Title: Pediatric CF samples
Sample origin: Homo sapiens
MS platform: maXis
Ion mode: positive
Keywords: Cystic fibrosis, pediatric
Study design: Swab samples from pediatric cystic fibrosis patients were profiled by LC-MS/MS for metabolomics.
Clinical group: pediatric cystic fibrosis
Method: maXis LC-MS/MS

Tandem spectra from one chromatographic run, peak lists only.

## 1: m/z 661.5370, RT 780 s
Peak|m/z|Relative
1|109.1017|11
2|147.1159|16
3|153.0904|12
4|157.1169|8
5|219.2180|8
6|251.1711|8
7|253.1096|9
8|257.1556|9
9|267.1206|8
10|269.2260|9
11|308.2680|9
12|319.1826|9
13|327.2428|9
14|337.1113|8
15|342.8712|9
16|351.2278|11
17|377.2434|10
18|551.3276|9
19|584.3804|9
20|590.5501|9
21|659.5198|21
22|661.5406|100

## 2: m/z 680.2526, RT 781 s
Peak|m/z|Relative
1|117.0899|5
2|175.1311|4
3|233.1749|6
4|337.1018|41
5|338.1065|12
6|365.1354|100
7|366.1371|23
8|367.2240|4
9|389.2482|5
10|395.2523|5
11|447.2880|8
12|505.3303|6
13|563.3784|8
14|621.4113|7

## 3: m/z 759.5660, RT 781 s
Peak|m/z|Relative
1|101.0949|16
2|115.0759|20
3|117.0923|50
4|157.1209|39
5|175.1326|100
6|215.1492|19
7|231.1570|19
8|233.1718|61
9|244.1669|24
10|291.2114|30
11|389.2499|21
12|438.7971|20
13|445.2303|17
14|447.2909|55
15|505.3358|48
16|525.3610|15
17|563.3774|33
18|621.4152|23
19|679.4565|25
20|737.5026|29
21|738.4999|17
22|757.6024|23

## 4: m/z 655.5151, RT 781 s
Peak|m/z|Relative
1|111.1146|7
2|167.1066|12
3|216.1835|7
4|226.9453|15
5|295.1899|14
6|307.2599|71
7|308.1420|7
8|308.2670|22
9|313.2055|8
10|317.1774|19
11|337.1027|86
12|338.1071|100
13|339.1111|50
14|343.2223|24
15|371.2493|17
16|372.2503|10
17|378.8650|7
18|499.4049|49
19|500.4046|7
20|586.5057|7
21|652.5486|19
22|653.5337|52

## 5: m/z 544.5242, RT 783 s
Peak|m/z|Relative
1|90.9776|6
2|121.0984|5
3|135.0785|5
4|139.1114|6
5|149.1323|5
6|180.0741|4
7|194.1874|4
8|255.2290|7
9|262.2552|8
10|267.1238|5
11|274.9780|5
12|283.2628|100
13|284.2656|12
14|284.3017|4
15|285.2746|4
16|313.9111|6
17|337.0995|14
18|338.0983|6
19|346.2640|4
20|380.3506|5
21|429.2907|5

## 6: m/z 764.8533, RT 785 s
Peak|m/z|Relative
1|117.0894|32
2|157.1217|26
3|175.1346|37
4|186.1256|35
5|233.1771|62
6|244.1636|29
7|267.1703|26
8|291.2121|28
9|371.2429|29
10|389.2579|39
11|438.2854|33
12|447.2905|53
13|467.3035|30
14|496.3271|60
15|505.3262|35
16|525.3497|44
17|525.8428|31
18|621.4170|42
19|679.4619|48
20|737.5020|31
21|761.5610|37
22|764.8536|100

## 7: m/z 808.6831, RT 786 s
Peak|m/z|Relative
1|107.0822|7
2|137.0969|5
3|157.1216|5
4|157.1592|6
5|158.9665|6
6|199.1212|7
7|199.1614|6
8|233.1098|6
9|283.2625|100
10|284.2675|20
11|325.2073|6
12|351.2237|6
13|394.2346|6
14|395.3578|6
15|447.8995|5
16|491.4319|5
17|524.3336|6
18|590.4857|5
19|639.4803|6
20|805.6202|5
21|806.5451|5
22|806.6065|8

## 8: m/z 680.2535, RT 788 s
Peak|m/z|Relative
1|117.0899|5
2|337.1034|49
3|338.1069|8
4|365.1345|100
5|366.1367|22
6|447.2919|5

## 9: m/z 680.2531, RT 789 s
Peak|m/z|Relative
1|337.1030|43
2|338.1080|10
3|365.1338|100
4|366.1370|20
5|367.1424|5

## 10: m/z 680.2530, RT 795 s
Peak|m/z|Relative
1|337.1030|39
2|338.1075|12
3|365.1350|100
4|366.1372|19
5|367.1355|5

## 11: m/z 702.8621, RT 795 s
Peak|m/z|Relative
1|158.9654|14
2|184.0705|15
3|226.9503|100
4|294.9358|5
5|311.2518|6
6|339.2847|5
7|340.2952|4
8|362.9248|13
9|365.1387|16
10|430.9174|11

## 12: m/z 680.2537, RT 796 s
Peak|m/z|Relative
1|337.1031|41
2|338.1065|11
3|365.1347|100
4|366.1385|21
